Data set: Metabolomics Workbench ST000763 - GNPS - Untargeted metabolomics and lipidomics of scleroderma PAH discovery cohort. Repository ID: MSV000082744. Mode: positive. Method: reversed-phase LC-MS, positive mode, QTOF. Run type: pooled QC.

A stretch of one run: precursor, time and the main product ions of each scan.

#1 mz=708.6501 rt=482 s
<pre>
88.0774(11)
88.1136(23)
100.1119(9)
100.1247(2)
262.2483(3)
278.2848(7)
279.2849(4)
495.2643(16)
551.3296(24)
585.5810(4)
591.5810(16)
591.6058(10)
593.5274(6)
603.5911(23)
607.3914(23)
609.5950(14)
621.6189(13)
663.4489(36)
667.2386(7)
673.5699(4)
708.6584(100)
</pre>

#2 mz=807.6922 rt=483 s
<pre>
184.0725(4)
387.2919(1)
624.5559(1)
624.5770(1)
624.6273(6)
748.4845(1)
748.5698(3)
748.6180(17)
801.6841(2)
805.1109(1)
807.6905(100)
</pre>

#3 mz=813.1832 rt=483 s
<pre>
184.0733(100)
640.6038(6)
641.6079(5)
764.5930(12)
765.5988(9)
801.6856(43)
802.6890(42)
</pre>

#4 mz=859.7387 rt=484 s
<pre>
184.0734(16)
801.6840(100)
859.7334(30)
</pre>

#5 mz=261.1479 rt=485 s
<pre>
98.9767(100)
99.9804(22)
134.0704(5)
140.0005(38)
141.0042(8)
158.9977(8)
159.0329(13)
159.0384(14)
160.0026(30)
160.0366(24)
177.0715(15)
200.0227(11)
201.0220(4)
201.0637(42)
220.0537(7)
</pre>

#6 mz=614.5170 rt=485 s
<pre>
83.0879(1)
100.1124(20)
224.9527(1)
267.0025(2)
281.0128(7)
295.0262(1)
313.2747(3)
314.2839(3)
339.2881(3)
340.3014(1)
341.2941(1)
341.3123(1)
355.2788(2)
415.2438(2)
563.3358(1)
578.5317(1)
579.3799(2)
579.5356(19)
597.3888(5)
597.4279(2)
597.4676(1)
614.5209(100)
</pre>

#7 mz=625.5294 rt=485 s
<pre>
59.0634(11)
221.0838(3)
538.5406(3)
607.5995(1)
625.5327(100)
</pre>

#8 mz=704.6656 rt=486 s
<pre>
59.0630(8)
86.0980(1)
184.0733(14)
185.0788(2)
264.2750(1)
313.2823(1)
369.3509(1)
370.3576(1)
605.5897(2)
628.6090(5)
646.6223(1)
704.6651(100)
</pre>

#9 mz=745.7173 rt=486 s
<pre>
184.0728(8)
262.2538(9)
264.2693(13)
610.5948(11)
628.6042(100)
646.6135(45)
745.7172(32)
</pre>

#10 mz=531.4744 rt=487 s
<pre>
88.1170(11)
107.0527(32)
119.0829(4)
149.0583(51)
167.0714(32)
411.1853(10)
419.3411(10)
419.3560(53)
419.3839(7)
432.3551(10)
448.2688(7)
470.3134(11)
471.2995(11)
475.4175(83)
486.2478(14)
531.4713(100)
</pre>

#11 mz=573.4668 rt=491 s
<pre>
59.0630(25)
522.3134(3)
573.4597(100)
</pre>

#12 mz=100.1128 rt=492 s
<pre>
55.0577(100)
83.0874(83)
100.1139(79)
</pre>

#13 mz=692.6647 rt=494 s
<pre>
59.0632(9)
339.2812(1)
577.4910(3)
577.5186(8)
593.5839(11)
593.6196(6)
616.5978(8)
657.5571(4)
674.6332(6)
674.6548(3)
674.6825(2)
675.5645(1)
692.6667(100)
</pre>

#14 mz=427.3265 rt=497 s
<pre>
57.0737(1)
86.0962(1)
104.1091(1)
118.9194(2)
136.9294(1)
162.9457(11)
166.0645(1)
184.0733(1)
185.1252(1)
222.0168(4)
264.2696(7)
308.2127(2)
376.3862(1)
383.1697(1)
397.7863(1)
406.3354(1)
412.3226(1)
418.3242(18)
427.3275(100)
</pre>

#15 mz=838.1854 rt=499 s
<pre>
654.6162(60)
655.6187(12)
778.6118(100)
779.6130(37)
838.1855(29)
</pre>

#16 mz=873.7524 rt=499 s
<pre>
184.0733(14)
815.7015(100)
873.7550(18)
</pre>

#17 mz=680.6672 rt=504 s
<pre>
59.0636(15)
264.2698(1)
381.3007(7)
383.3161(5)
409.3336(1)
435.3457(1)
437.3639(1)
463.3792(2)
491.4102(4)
495.2657(1)
519.4399(2)
547.4705(2)
551.3248(1)
575.5054(1)
581.6052(2)
603.5334(1)
604.6021(4)
607.3917(2)
622.6122(1)
662.6412(1)
663.4543(7)
680.6649(100)
</pre>

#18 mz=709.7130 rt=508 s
<pre>
59.0643(5)
88.1131(9)
236.2391(1)
265.2799(1)
410.3270(1)
438.3506(1)
552.3481(1)
604.6008(8)
608.3998(1)
609.6133(1)
610.6199(2)
618.6266(2)
622.6163(7)
632.6106(3)
632.6323(4)
633.5970(1)
650.6531(2)
664.4431(1)
664.4642(3)
692.4577(1)
692.5264(1)
709.7028(100)
</pre>

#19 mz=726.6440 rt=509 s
<pre>
59.0623(1)
165.0915(2)
184.0703(1)
217.1944(1)
233.2215(1)
243.2122(1)
277.2062(1)
336.1337(1)
369.3507(6)
543.4833(2)
579.5144(1)
611.5314(1)
644.5866(1)
644.6152(1)
667.4852(6)
667.5081(1)
708.6085(1)
709.5286(6)
724.3033(2)
726.6354(100)
</pre>

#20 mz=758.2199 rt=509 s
<pre>
147.0658(1)
184.0740(5)
207.0331(1)
221.0842(3)
266.9997(1)
281.0513(14)
295.1057(1)
326.9690(1)
341.0185(6)
355.0703(5)
415.0379(5)
429.0900(8)
503.1083(12)
758.2208(100)
</pre>

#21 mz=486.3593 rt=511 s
<pre>
59.0584(7)
88.1131(100)
100.1154(21)
162.9536(28)
426.3173(24)
427.3162(6)
427.3291(24)
486.3652(67)
</pre>

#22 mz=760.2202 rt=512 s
<pre>
184.0740(51)
221.0883(3)
281.0539(9)
282.0538(5)
283.0539(5)
343.0164(2)
357.0763(2)
429.0901(3)
430.0870(2)
431.0891(5)
503.1062(4)
505.1088(6)
670.6074(3)
758.1817(4)
760.2230(100)
</pre>

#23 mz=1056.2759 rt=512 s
<pre>
266.9993(1)
281.0508(3)
297.0846(1)
341.0177(3)
355.0706(11)
371.1018(15)
415.0399(1)
429.0894(7)
445.1198(10)
503.1058(2)
519.1414(2)
593.1594(1)
1056.2788(100)
</pre>

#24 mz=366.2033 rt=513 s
<pre>
88.1139(40)
181.0581(5)
196.1251(4)
201.0496(9)
223.1060(16)
279.0935(100)
282.1808(16)
283.1773(7)
324.1695(14)
324.2062(13)
</pre>

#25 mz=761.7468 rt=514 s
<pre>
184.0732(66)
185.0762(11)
264.2703(5)
278.2851(14)
310.3096(4)
626.6190(8)
644.6310(100)
662.6432(34)
744.5542(8)
761.7537(23)
</pre>

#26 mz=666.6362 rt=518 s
<pre>
252.2686(6)
264.2678(13)
311.2980(4)
313.2784(3)
339.2888(15)
367.3222(10)
369.3355(4)
369.3559(25)
567.5829(6)
607.5475(6)
618.6028(6)
621.6285(4)
630.6187(12)
631.5602(34)
631.6874(4)
648.6287(59)
649.5737(3)
666.6349(100)
</pre>

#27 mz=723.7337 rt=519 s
<pre>
59.0630(2)
88.1137(24)
250.2542(2)
264.2695(3)
302.3024(1)
369.3504(8)
370.3558(10)
600.6046(2)
606.6138(3)
618.6189(24)
624.6284(19)
636.6257(9)
663.4619(1)
688.5722(2)
706.5070(1)
706.5844(2)
723.7340(100)
</pre>

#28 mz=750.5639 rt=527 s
<pre>
264.2680(13)
265.2718(8)
615.6272(8)
632.6345(17)
633.6373(100)
650.6467(6)
651.6479(33)
750.5558(59)
</pre>

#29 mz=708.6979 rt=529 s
<pre>
59.0634(18)
264.2697(1)
409.3313(9)
411.3474(11)
435.3455(4)
437.3635(3)
463.3789(6)
465.3917(1)
491.4101(4)
493.4280(1)
519.4401(3)
521.4551(2)
547.4730(4)
575.5042(5)
591.6288(1)
603.5344(3)
609.6380(3)
632.6354(6)
650.6449(2)
708.6946(100)
</pre>

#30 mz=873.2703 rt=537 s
<pre>
59.0626(4)
184.0727(12)
686.6385(2)
786.6080(23)
824.5832(1)
843.0326(2)
851.1088(1)
855.4398(2)
856.7737(2)
873.2659(100)
</pre>

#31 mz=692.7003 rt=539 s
<pre>
59.0624(6)
147.1139(2)
233.1890(2)
278.2743(3)
310.3002(3)
313.2721(2)
347.1737(10)
348.1724(3)
348.1828(5)
369.3487(3)
393.3406(4)
403.2391(8)
403.2574(2)
404.2415(10)
459.3050(9)
460.3006(5)
593.6120(2)
657.5827(7)
674.6808(6)
675.6181(2)
686.6398(12)
692.7040(100)
</pre>

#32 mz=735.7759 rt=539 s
<pre>
88.1138(15)
184.0713(10)
435.3490(8)
436.3446(13)
437.3628(19)
438.3634(28)
439.3793(11)
440.3889(13)
461.3633(14)
462.3697(27)
490.3953(7)
548.4863(8)
574.4895(6)
575.4973(16)
576.5038(100)
602.5295(12)
634.6499(34)
636.6578(13)
648.6559(10)
700.6095(8)
718.6226(12)
735.7697(83)
</pre>

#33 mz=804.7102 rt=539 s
<pre>
88.1125(12)
100.1135(7)
184.0732(100)
185.0770(4)
413.2701(17)
414.2707(15)
493.4353(5)
573.4848(5)
575.4949(5)
575.5156(6)
601.5228(6)
621.4894(23)
744.4632(8)
745.4828(27)
787.6407(9)
</pre>

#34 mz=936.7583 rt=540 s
<pre>
184.0728(1)
309.2241(1)
575.5073(10)
591.4893(1)
599.5062(2)
601.5187(1)
615.5041(3)
617.5137(1)
619.5319(1)
621.4901(1)
623.5041(2)
637.4885(1)
639.5090(1)
645.4922(1)
851.7098(1)
851.7373(1)
876.6115(1)
878.6959(4)
901.7288(11)
919.7392(3)
919.8049(1)
936.7501(100)
</pre>

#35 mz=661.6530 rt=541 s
<pre>
346.3357(8)
360.3511(5)
626.6140(100)
661.6508(19)
</pre>

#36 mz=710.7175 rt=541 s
<pre>
88.1120(5)
264.2681(5)
411.3489(37)
437.3625(5)
439.3777(41)
465.3953(36)
467.4103(30)
493.4272(100)
521.4547(51)
647.6572(30)
665.6679(11)
693.5975(5)
708.3837(4)
710.7135(32)
</pre>

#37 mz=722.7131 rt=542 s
<pre>
59.0634(8)
423.3456(5)
425.3632(6)
437.3640(2)
449.3613(4)
451.3783(1)
463.3821(3)
465.3869(2)
477.4001(2)
521.4583(2)
535.4666(1)
561.4922(2)
575.5069(2)
579.5377(1)
589.5211(2)
605.6362(1)
607.5690(4)
622.6509(1)
623.6565(8)
646.6430(2)
704.6997(2)
722.7144(100)
</pre>

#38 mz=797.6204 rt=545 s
<pre>
184.0730(9)
494.2380(1)
495.4053(4)
496.4086(4)
608.5770(3)
712.5784(2)
712.6094(1)
715.5842(21)
737.4212(2)
737.4497(1)
738.5306(2)
746.5165(2)
748.5047(1)
764.5338(2)
780.5347(1)
782.5510(1)
795.1418(1)
797.6187(100)
</pre>

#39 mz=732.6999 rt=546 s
<pre>
88.1133(11)
184.0733(10)
337.2794(1)
369.3583(1)
370.3539(1)
547.3438(1)
645.6017(1)
696.5930(1)
697.6097(2)
715.5059(1)
715.6064(1)
732.6971(100)
</pre>

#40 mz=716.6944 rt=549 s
<pre>
59.0635(22)
716.6922(100)
</pre>

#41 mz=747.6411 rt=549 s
<pre>
59.0621(16)
88.0773(35)
88.1128(65)
89.1173(17)
102.1304(9)
184.0722(36)
185.0802(10)
360.3562(7)
474.3690(6)
474.3951(6)
502.4045(8)
523.4788(11)
524.4509(12)
524.4759(14)
606.5504(12)
640.6305(12)
641.6412(24)
648.6695(25)
680.6269(9)
681.6216(100)
687.6404(51)
688.6534(6)
</pre>

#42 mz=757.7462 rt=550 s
<pre>
83.0872(5)
100.1134(65)
337.2438(3)
338.2458(3)
697.5887(10)
757.7425(100)
</pre>

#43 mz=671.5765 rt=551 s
<pre>
147.1174(4)
161.1343(4)
285.2390(5)
303.2296(3)
303.2444(8)
341.3047(2)
367.3375(4)
369.3511(57)
636.5834(5)
636.6110(15)
642.6440(3)
671.5847(100)
</pre>

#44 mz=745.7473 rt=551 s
<pre>
88.0769(42)
88.1136(100)
184.0721(5)
</pre>

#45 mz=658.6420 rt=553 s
<pre>
360.3510(11)
369.3537(21)
640.6296(76)
658.6476(100)
</pre>

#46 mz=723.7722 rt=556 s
<pre>
59.0626(3)
88.1133(27)
184.0690(1)
264.2715(3)
268.3007(3)
339.2885(2)
368.3879(1)
424.3845(3)
437.3748(1)
580.5361(1)
608.5669(4)
618.6442(1)
618.6724(3)
636.6664(21)
642.6516(1)
660.6697(12)
663.4700(2)
663.5833(2)
678.6693(3)
678.6970(2)
688.6435(6)
723.7726(100)
</pre>

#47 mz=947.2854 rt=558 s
<pre>
59.0641(3)
100.1130(1)
783.5865(1)
804.5300(1)
862.5806(1)
887.5984(1)
889.6383(1)
930.4913(1)
947.2900(100)
</pre>

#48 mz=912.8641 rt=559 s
<pre>
88.1131(9)
184.0740(4)
551.5120(3)
565.4828(3)
567.4443(10)
575.5021(10)
577.5211(17)
591.4987(6)
597.4935(3)
599.5040(17)
601.5193(37)
603.5336(8)
613.4823(29)
615.4975(23)
617.5174(3)
625.5275(5)
639.4955(16)
807.7429(13)
825.7604(6)
877.7336(21)
895.7414(71)
912.8543(100)
</pre>

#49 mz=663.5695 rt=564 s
<pre>
147.1167(3)
277.2151(11)
295.2259(25)
369.3515(72)
495.2601(9)
551.3353(8)
576.4133(3)
607.3922(7)
663.5643(100)
</pre>

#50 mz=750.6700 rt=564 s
<pre>
88.1134(20)
451.3788(23)
453.3928(13)
463.3781(5)
465.3909(4)
477.3952(27)
479.4103(19)
491.4112(6)
493.4243(23)
505.4254(9)
521.4559(9)
549.4872(100)
561.4851(6)
563.5060(14)
577.5177(6)
589.5172(4)
603.5354(6)
715.6516(4)
</pre>

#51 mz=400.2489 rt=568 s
<pre>
74.1000(5)
88.0765(6)
88.1137(100)
339.9724(5)
400.2524(56)
</pre>

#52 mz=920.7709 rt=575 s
<pre>
575.5050(3)
601.5168(4)
603.5344(38)
605.5499(4)
775.6729(2)
885.7932(11)
903.8011(5)
920.7675(100)
</pre>

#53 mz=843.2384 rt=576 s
<pre>
281.0485(18)
355.0671(24)
356.0698(17)
357.0703(11)
371.0997(24)
372.1011(10)
373.0966(12)
429.0911(13)
445.1190(11)
504.1135(9)
545.4565(100)
546.4628(37)
547.4705(23)
571.4741(13)
597.4797(11)
599.5018(54)
600.5112(18)
601.5116(13)
602.5276(11)
825.7004(51)
826.6834(22)
843.2480(72)
</pre>

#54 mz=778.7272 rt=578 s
<pre>
221.0471(10)
473.3280(18)
479.4099(55)
481.4263(100)
491.4110(12)
493.4259(22)
505.4253(45)
507.4413(18)
519.4429(55)
521.4586(8)
522.5265(12)
533.4565(23)
535.4728(10)
547.4745(16)
561.4885(54)
563.5040(11)
575.5037(41)
577.5193(10)
589.5197(26)
603.5362(11)
743.6232(64)
761.6434(12)
</pre>

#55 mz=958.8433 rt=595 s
<pre>
88.1127(5)
599.5004(3)
876.7135(48)
900.7146(6)
958.8289(100)
</pre>

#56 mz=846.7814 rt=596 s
<pre>
261.2223(8)
262.2245(8)
545.4563(7)
546.4606(29)
547.4678(43)
548.4758(35)
549.4849(80)
550.4918(100)
551.4948(98)
571.4745(12)
572.4759(53)
573.4819(81)
574.4915(42)
575.4966(61)
576.5065(14)
577.5106(22)
600.5047(19)
601.5123(41)
602.5220(12)
603.5270(18)
811.7097(18)
829.7198(89)
</pre>

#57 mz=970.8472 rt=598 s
<pre>
311.2373(4)
313.2597(5)
337.2742(6)
339.2895(10)
623.5032(45)
625.5192(100)
647.5030(7)
649.5189(63)
651.5346(5)
671.5048(10)
673.5186(7)
697.5208(15)
953.7599(33)
</pre>

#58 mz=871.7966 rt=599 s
<pre>
243.2112(9)
261.2220(15)
262.2255(8)
313.2749(10)
337.2741(9)
550.4916(6)
571.4722(12)
572.4763(23)
573.4876(50)
574.4903(74)
575.5023(72)
576.5051(97)
577.5187(8)
578.5219(15)
597.4877(53)
598.4906(82)
599.5021(56)
600.5059(34)
602.5219(9)
836.7210(20)
854.7310(100)
868.9751(6)
</pre>

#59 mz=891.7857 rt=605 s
<pre>
88.0763(4)
88.1130(78)
89.1156(6)
575.5015(9)
576.5050(14)
577.5179(49)
578.5214(100)
579.5331(13)
580.5364(25)
603.5315(8)
604.5350(21)
618.5192(4)
874.7542(22)
</pre>

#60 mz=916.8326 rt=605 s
<pre>
88.1132(48)
601.5179(7)
603.5350(22)
899.7657(3)
916.8255(100)
</pre>

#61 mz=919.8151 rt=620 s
<pre>
88.1136(5)
613.8914(48)
614.8957(100)
615.8988(14)
</pre>

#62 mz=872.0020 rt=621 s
<pre>
264.2648(20)
265.2786(12)
572.5482(6)
572.5727(23)
572.5885(66)
573.4917(58)
574.4866(86)
575.5020(6)
576.4742(17)
576.5131(35)
597.4758(18)
598.4863(100)
599.4960(47)
600.5151(41)
601.5260(6)
602.5209(18)
854.6935(14)
854.7368(7)
854.7636(21)
854.8049(7)
854.8276(21)
854.8627(14)
</pre>

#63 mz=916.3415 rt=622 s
<pre>
610.8741(8)
611.8802(64)
612.8871(61)
613.8928(27)
614.8962(4)
916.3400(100)
</pre>
